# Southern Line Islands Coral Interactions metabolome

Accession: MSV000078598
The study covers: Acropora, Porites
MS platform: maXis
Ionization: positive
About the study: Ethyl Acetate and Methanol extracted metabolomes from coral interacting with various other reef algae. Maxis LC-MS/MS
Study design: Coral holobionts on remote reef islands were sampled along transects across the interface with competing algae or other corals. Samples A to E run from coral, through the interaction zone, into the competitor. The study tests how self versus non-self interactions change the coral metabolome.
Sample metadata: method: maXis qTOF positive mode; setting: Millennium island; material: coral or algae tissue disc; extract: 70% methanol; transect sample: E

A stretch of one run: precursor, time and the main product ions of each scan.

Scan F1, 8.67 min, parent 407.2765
(109.102 | 0.338)
(121.097 | 0.525)
(137.128 | 0.353)
(151.110 | 0.417)
(153.140 | 0.367)
(177.093 | 0.388)
(183.021 | 0.540)
(193.075 | 0.345)
(208.224 | 0.388)
(214.249 | 0.590)
(242.279 | 0.345)
(295.148 | 1.000)
(300.144 | 0.360)
(319.180 | 0.345)
(323.179 | 0.353)
(345.155 | 0.353)
(363.257 | 0.511)
(387.239 | 0.381)
(390.378 | 0.432)
(405.229 | 0.532)
(405.304 | 0.626)
(407.275 | 0.353)

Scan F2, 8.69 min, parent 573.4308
(149.025 | 0.092)
(175.228 | 0.133)
(209.190 | 0.092)
(230.154 | 0.099)
(239.123 | 0.095)
(263.086 | 0.092)
(305.164 | 0.110)
(315.249 | 0.092)
(361.261 | 0.104)
(367.133 | 0.119)
(371.317 | 0.092)
(387.247 | 0.101)
(407.258 | 0.124)
(432.351 | 0.113)
(463.223 | 0.126)
(498.179 | 0.119)
(506.421 | 0.108)
(515.399 | 0.095)
(571.372 | 0.146)
(571.425 | 0.108)
(571.492 | 0.101)
(573.432 | 1.000)

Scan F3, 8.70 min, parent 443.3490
(125.099 | 0.089)
(137.059 | 0.098)
(140.077 | 0.079)
(163.150 | 0.090)
(179.105 | 0.089)
(183.151 | 0.077)
(189.043 | 0.095)
(193.076 | 0.085)
(212.073 | 0.090)
(247.211 | 0.084)
(254.112 | 0.087)
(256.271 | 0.093)
(264.247 | 0.075)
(285.073 | 0.085)
(288.775 | 0.075)
(312.277 | 0.074)
(377.224 | 0.074)
(387.310 | 0.074)
(395.223 | 0.074)
(408.243 | 0.100)
(441.353 | 1.000)
(443.350 | 0.395)

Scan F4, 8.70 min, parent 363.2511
(122.055 | 0.361)
(147.035 | 0.370)
(147.114 | 0.311)
(149.023 | 1.000)
(163.064 | 0.302)
(191.117 | 0.471)
(191.142 | 0.294)
(208.115 | 0.361)
(209.072 | 0.445)
(224.990 | 0.344)
(251.113 | 0.361)
(271.153 | 0.336)
(277.181 | 0.336)
(287.164 | 0.344)
(303.175 | 0.302)
(320.195 | 0.361)
(335.171 | 0.328)
(344.283 | 0.302)
(349.242 | 0.386)
(361.177 | 0.697)
(361.229 | 0.487)
(361.266 | 0.302)

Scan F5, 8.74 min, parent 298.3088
(98.096 | 0.292)
(102.090 | 0.408)
(111.046 | 0.362)
(111.073 | 0.377)
(134.104 | 0.238)
(137.052 | 0.308)
(159.116 | 0.385)
(168.109 | 0.323)
(175.144 | 0.269)
(176.106 | 0.261)
(180.074 | 0.323)
(211.137 | 0.338)
(213.097 | 0.554)
(214.045 | 0.331)
(219.039 | 0.285)
(238.257 | 0.400)
(252.740 | 0.400)
(256.260 | 0.523)
(257.257 | 0.292)
(258.266 | 0.431)
(275.100 | 0.315)
(298.305 | 1.000)

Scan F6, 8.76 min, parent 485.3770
(109.102 | 0.113)
(127.071 | 0.135)
(129.035 | 0.111)
(149.135 | 0.106)
(181.078 | 0.115)
(195.101 | 0.115)
(199.026 | 0.137)
(209.092 | 0.132)
(232.905 | 0.113)
(255.288 | 0.123)
(291.161 | 0.106)
(293.171 | 0.106)
(311.146 | 0.125)
(315.179 | 0.108)
(377.224 | 0.108)
(401.169 | 0.108)
(444.391 | 0.111)
(466.206 | 0.108)
(469.335 | 0.120)
(482.535 | 0.149)
(483.265 | 0.123)
(485.383 | 1.000)

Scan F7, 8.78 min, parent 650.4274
(112.127 | 0.246)
(122.092 | 0.230)
(158.965 | 0.230)
(228.190 | 0.236)
(286.308 | 0.262)
(305.151 | 0.414)
(313.288 | 0.246)
(317.207 | 0.257)
(319.294 | 0.241)
(325.157 | 0.241)
(344.180 | 0.267)
(387.203 | 0.325)
(400.248 | 0.241)
(417.273 | 0.293)
(446.819 | 0.257)
(457.356 | 0.246)
(511.371 | 0.262)
(568.419 | 0.382)
(590.401 | 0.660)
(591.409 | 0.387)
(592.409 | 0.236)
(650.424 | 1.000)

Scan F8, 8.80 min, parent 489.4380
(122.055 | 0.085)
(163.110 | 0.074)
(167.066 | 0.079)
(220.928 | 0.075)
(226.950 | 0.080)
(265.186 | 0.114)
(277.130 | 0.084)
(296.695 | 0.085)
(326.263 | 0.077)
(330.715 | 0.084)
(333.191 | 0.080)
(429.430 | 0.087)
(431.313 | 0.090)
(432.343 | 0.095)
(451.340 | 0.080)
(471.423 | 0.079)
(485.765 | 0.097)
(486.520 | 0.075)
(487.260 | 0.084)
(487.324 | 0.092)
(487.387 | 0.116)
(489.438 | 1.000)

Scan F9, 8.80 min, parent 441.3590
(46.943 | 0.112)
(110.104 | 0.108)
(135.043 | 0.108)
(135.079 | 0.094)
(163.144 | 0.094)
(167.145 | 0.102)
(186.191 | 0.120)
(191.174 | 0.102)
(193.084 | 0.100)
(199.028 | 0.102)
(214.092 | 0.106)
(215.019 | 0.108)
(233.186 | 0.114)
(235.168 | 0.106)
(243.203 | 0.096)
(251.082 | 0.100)
(258.193 | 0.108)
(337.251 | 0.104)
(369.050 | 0.100)
(439.346 | 0.106)
(439.662 | 0.102)
(441.353 | 1.000)

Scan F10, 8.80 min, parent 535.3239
(104.003 | 0.461)
(109.100 | 0.504)
(178.172 | 0.504)
(229.117 | 0.487)
(256.265 | 0.496)
(275.246 | 0.504)
(279.123 | 0.504)
(286.312 | 0.774)
(305.202 | 0.452)
(334.206 | 0.644)
(363.183 | 0.652)
(368.969 | 0.452)
(423.967 | 0.469)
(475.290 | 0.530)
(495.254 | 0.600)
(503.296 | 0.461)
(514.539 | 0.496)
(520.582 | 0.600)
(532.398 | 0.504)
(533.342 | 0.548)
(533.399 | 0.583)
(535.331 | 1.000)

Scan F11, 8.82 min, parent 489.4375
(123.117 | 0.202)
(126.020 | 0.202)
(139.077 | 0.190)
(185.082 | 0.194)
(211.088 | 0.190)
(226.950 | 0.186)
(246.164 | 0.205)
(261.204 | 0.186)
(297.062 | 0.182)
(321.225 | 0.182)
(373.264 | 0.209)
(377.192 | 0.267)
(377.224 | 0.194)
(378.195 | 0.457)
(401.224 | 0.186)
(417.285 | 0.209)
(447.412 | 0.283)
(471.432 | 0.298)
(487.320 | 0.260)
(487.368 | 0.333)
(487.570 | 0.209)
(489.435 | 1.000)

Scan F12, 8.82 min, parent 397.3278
(109.021 | 0.251)
(109.106 | 0.279)
(123.039 | 0.246)
(135.118 | 0.262)
(152.078 | 0.262)
(161.019 | 0.307)
(181.048 | 0.246)
(185.106 | 0.240)
(197.143 | 0.291)
(207.097 | 0.240)
(224.152 | 0.246)
(236.126 | 0.246)
(239.176 | 0.285)
(255.160 | 0.274)
(271.203 | 0.268)
(274.853 | 0.307)
(280.298 | 0.246)
(286.257 | 0.274)
(312.295 | 0.285)
(335.145 | 0.262)
(395.258 | 0.330)
(397.322 | 1.000)

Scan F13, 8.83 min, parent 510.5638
(97.101 | 0.625)
(153.049 | 0.625)
(175.041 | 0.625)
(194.064 | 0.709)
(207.097 | 0.681)
(209.072 | 0.750)
(220.127 | 0.653)
(266.214 | 0.778)
(281.095 | 0.709)
(282.314 | 0.639)
(358.320 | 0.639)
(371.133 | 0.639)
(399.197 | 0.681)
(419.805 | 0.681)
(421.201 | 0.806)
(422.206 | 0.653)
(423.262 | 0.820)
(470.443 | 0.667)
(492.552 | 1.000)
(505.442 | 0.834)
(507.330 | 0.667)
(508.547 | 0.778)

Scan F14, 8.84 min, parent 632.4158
(137.057 | 0.143)
(226.953 | 0.265)
(233.082 | 0.347)
(251.089 | 0.676)
(266.138 | 0.175)
(269.097 | 0.254)
(289.224 | 0.169)
(293.166 | 0.423)
(307.142 | 0.149)
(308.142 | 0.207)
(325.159 | 0.446)
(373.341 | 0.155)
(378.291 | 0.169)
(392.268 | 0.152)
(408.215 | 0.146)
(459.328 | 0.163)
(520.269 | 0.155)
(572.413 | 0.149)
(575.354 | 0.341)
(576.359 | 0.146)
(630.407 | 0.315)
(632.416 | 1.000)

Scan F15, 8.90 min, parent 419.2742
(109.100 | 0.667)
(119.086 | 0.768)
(143.075 | 0.725)
(153.087 | 0.609)
(175.076 | 0.623)
(177.167 | 0.623)
(193.070 | 0.899)
(195.058 | 0.609)
(213.057 | 0.855)
(221.115 | 0.696)
(229.190 | 0.739)
(233.118 | 0.667)
(276.172 | 0.652)
(288.072 | 0.711)
(293.128 | 0.696)
(297.190 | 0.739)
(331.186 | 0.652)
(331.247 | 0.623)
(331.313 | 0.667)
(359.256 | 0.638)
(406.288 | 0.652)
(417.288 | 1.000)

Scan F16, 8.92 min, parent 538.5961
(49.939 | 0.093)
(152.102 | 0.110)
(156.064 | 0.097)
(167.068 | 0.120)
(182.078 | 0.091)
(193.081 | 0.085)
(212.070 | 0.089)
(264.125 | 0.229)
(279.193 | 0.087)
(286.304 | 0.205)
(321.229 | 0.087)
(332.346 | 0.095)
(367.210 | 0.101)
(390.226 | 0.087)
(408.260 | 0.093)
(501.312 | 0.097)
(501.423 | 0.093)
(507.785 | 0.093)
(520.565 | 0.132)
(536.387 | 0.116)
(536.622 | 0.156)
(538.592 | 1.000)

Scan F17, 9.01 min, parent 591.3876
(100.123 | 0.079)
(165.086 | 0.085)
(179.048 | 0.079)
(230.893 | 0.087)
(247.134 | 0.091)
(261.118 | 0.085)
(271.308 | 0.076)
(279.089 | 0.076)
(309.170 | 0.099)
(321.083 | 0.085)
(329.244 | 0.082)
(349.321 | 0.079)
(388.212 | 0.076)
(440.933 | 0.077)
(450.323 | 0.076)
(478.273 | 0.100)
(479.257 | 0.189)
(489.336 | 0.102)
(514.414 | 0.080)
(589.351 | 0.079)
(589.441 | 0.168)
(591.385 | 1.000)

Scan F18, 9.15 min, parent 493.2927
(121.070 | 0.500)
(121.113 | 0.466)
(123.045 | 0.655)
(150.997 | 0.466)
(177.122 | 0.440)
(183.102 | 0.474)
(195.097 | 0.586)
(201.083 | 0.500)
(209.046 | 0.474)
(223.131 | 0.526)
(263.270 | 0.491)
(282.314 | 0.457)
(311.191 | 0.448)
(363.335 | 0.500)
(373.198 | 0.440)
(389.306 | 0.500)
(411.249 | 0.474)
(427.280 | 0.483)
(436.396 | 0.483)
(448.233 | 0.440)
(491.258 | 0.578)
(491.364 | 1.000)

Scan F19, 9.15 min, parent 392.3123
(109.098 | 0.311)
(123.124 | 0.183)
(128.080 | 0.175)
(132.982 | 0.203)
(135.045 | 0.315)
(145.022 | 0.187)
(149.021 | 1.000)
(171.074 | 0.235)
(173.137 | 0.179)
(177.162 | 0.195)
(264.172 | 0.171)
(279.148 | 0.187)
(305.216 | 0.223)
(308.242 | 0.227)
(321.135 | 0.171)
(323.186 | 0.191)
(323.755 | 0.247)
(333.166 | 0.279)
(364.347 | 0.171)
(389.257 | 0.366)
(390.255 | 0.307)
(392.312 | 0.171)

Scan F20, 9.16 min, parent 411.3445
(97.099 | 0.199)
(123.113 | 0.208)
(137.052 | 0.212)
(151.112 | 0.225)
(157.119 | 0.186)
(161.129 | 0.191)
(167.063 | 0.186)
(167.140 | 0.195)
(171.033 | 0.195)
(171.105 | 0.195)
(180.072 | 0.229)
(182.027 | 0.297)
(209.014 | 0.195)
(215.138 | 0.191)
(227.025 | 0.182)
(231.213 | 0.203)
(247.121 | 0.186)
(301.137 | 0.318)
(301.172 | 0.195)
(313.199 | 0.195)
(325.326 | 0.229)
(411.340 | 1.000)

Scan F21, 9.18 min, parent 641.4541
(131.050 | 0.143)
(153.096 | 0.146)
(198.061 | 0.169)
(234.146 | 0.140)
(251.121 | 0.304)
(272.299 | 0.148)
(280.150 | 0.306)
(298.189 | 0.146)
(308.191 | 0.138)
(317.186 | 0.278)
(335.194 | 0.242)
(413.257 | 0.153)
(466.317 | 0.208)
(477.315 | 1.000)
(478.323 | 0.442)
(524.374 | 0.140)
(560.399 | 0.148)
(584.387 | 0.190)
(585.382 | 0.187)
(639.430 | 0.299)
(639.495 | 0.223)
(641.451 | 0.811)

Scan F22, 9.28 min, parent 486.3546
(167.068 | 0.030)
(202.117 | 0.022)
(220.127 | 0.021)
(237.103 | 0.020)
(244.089 | 0.020)
(262.106 | 0.105)
(263.112 | 0.020)
(264.111 | 0.021)
(264.755 | 0.021)
(285.131 | 0.020)
(289.178 | 0.021)
(331.175 | 0.021)
(361.189 | 0.032)
(374.228 | 0.708)
(375.233 | 0.186)
(376.238 | 0.077)
(391.291 | 0.031)
(402.250 | 0.020)
(427.349 | 0.030)
(472.895 | 0.019)
(483.349 | 0.022)
(486.353 | 1.000)

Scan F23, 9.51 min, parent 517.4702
(133.102 | 0.046)
(139.038 | 0.041)
(158.962 | 0.042)
(167.169 | 0.050)
(195.128 | 0.044)
(223.090 | 0.046)
(250.142 | 0.250)
(296.157 | 0.042)
(319.159 | 0.041)
(329.247 | 0.045)
(385.280 | 0.042)
(408.264 | 0.075)
(441.245 | 0.046)
(458.360 | 0.051)
(459.338 | 0.042)
(499.389 | 0.056)
(514.532 | 0.154)
(515.351 | 0.101)
(515.405 | 0.065)
(515.444 | 0.131)
(515.531 | 0.105)
(517.468 | 1.000)

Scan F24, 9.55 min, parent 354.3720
(110.012 | 0.226)
(135.111 | 0.226)
(136.112 | 0.268)
(136.954 | 0.298)
(140.133 | 0.238)
(158.152 | 1.000)
(167.035 | 0.268)
(179.098 | 0.298)
(185.115 | 0.470)
(186.126 | 0.256)
(186.177 | 0.333)
(242.995 | 0.244)
(258.212 | 0.262)
(264.085 | 0.333)
(272.170 | 0.298)
(282.276 | 0.268)
(284.288 | 0.268)
(288.176 | 0.333)
(293.178 | 0.274)
(300.277 | 0.268)
(352.356 | 0.256)
(354.368 | 0.512)

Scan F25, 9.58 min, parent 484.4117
(149.144 | 0.154)
(208.103 | 0.164)
(221.038 | 0.158)
(254.839 | 0.255)
(255.284 | 0.178)
(265.069 | 0.164)
(271.117 | 0.168)
(295.189 | 0.154)
(306.259 | 0.195)
(323.172 | 0.168)
(371.175 | 0.154)
(423.242 | 0.168)
(425.247 | 0.161)
(441.299 | 0.396)
(442.291 | 0.265)
(443.299 | 0.295)
(451.222 | 0.174)
(481.269 | 0.174)
(482.261 | 0.242)
(482.304 | 0.171)
(482.524 | 0.258)
(484.410 | 1.000)

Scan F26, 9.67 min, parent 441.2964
(170.999 | 0.135)
(242.279 | 0.151)
(267.111 | 0.110)
(284.310 | 0.133)
(295.160 | 0.110)
(313.809 | 0.106)
(353.184 | 0.117)
(353.312 | 0.103)
(357.110 | 0.103)
(357.262 | 0.103)
(359.330 | 0.112)
(361.446 | 0.119)
(381.305 | 0.108)
(396.426 | 0.110)
(399.281 | 0.119)
(400.244 | 0.101)
(438.252 | 0.115)
(438.348 | 0.101)
(438.454 | 0.165)
(438.499 | 1.000)
(439.279 | 0.103)
(439.503 | 0.635)

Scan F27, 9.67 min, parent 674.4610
(107.084 | 0.091)
(135.109 | 0.093)
(256.083 | 0.094)
(273.157 | 0.094)
(277.216 | 0.091)
(292.122 | 0.091)
(293.171 | 0.166)
(293.253 | 0.091)
(294.130 | 0.105)
(298.133 | 0.153)
(350.187 | 0.116)
(361.291 | 0.089)
(405.232 | 0.089)
(445.271 | 0.093)
(466.528 | 0.333)
(467.533 | 0.117)
(591.365 | 0.091)
(605.398 | 1.000)
(606.399 | 0.397)
(671.457 | 0.096)
(671.501 | 0.167)
(674.456 | 0.614)

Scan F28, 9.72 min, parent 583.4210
(133.064 | 0.062)
(151.074 | 0.062)
(161.057 | 0.100)
(179.070 | 0.235)
(180.072 | 0.033)
(197.076 | 0.102)
(207.063 | 0.161)
(208.072 | 0.095)
(225.073 | 1.000)
(226.078 | 0.134)
(249.109 | 0.032)
(264.120 | 0.045)
(264.142 | 0.053)
(281.134 | 0.032)
(282.132 | 0.038)
(299.148 | 0.043)
(492.542 | 0.045)
(519.442 | 0.041)
(527.447 | 0.039)
(537.413 | 0.032)
(580.296 | 0.035)
(581.421 | 0.059)

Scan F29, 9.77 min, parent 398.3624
(95.086 | 0.209)
(100.075 | 0.223)
(105.062 | 0.214)
(112.104 | 0.218)
(114.091 | 0.768)
(125.058 | 0.223)
(151.146 | 0.232)
(172.165 | 0.250)
(177.157 | 0.214)
(179.038 | 0.227)
(215.094 | 0.209)
(226.951 | 0.236)
(240.018 | 0.232)
(249.113 | 0.209)
(280.299 | 1.000)
(281.308 | 0.218)
(296.327 | 0.232)
(308.188 | 0.218)
(338.346 | 0.632)
(340.359 | 0.214)
(359.140 | 0.200)
(396.431 | 0.350)

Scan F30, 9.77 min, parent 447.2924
(107.967 | 0.096)
(166.121 | 0.103)
(191.184 | 0.092)
(209.073 | 0.090)
(228.101 | 0.084)
(237.114 | 0.090)
(263.159 | 0.090)
(265.103 | 0.084)
(274.178 | 0.084)
(297.142 | 0.092)
(310.305 | 0.088)
(313.173 | 0.086)
(317.202 | 0.086)
(319.219 | 0.094)
(327.182 | 0.099)
(359.034 | 0.103)
(388.213 | 0.150)
(405.215 | 0.094)
(425.080 | 0.088)
(445.273 | 0.143)
(445.346 | 0.182)
(447.292 | 1.000)
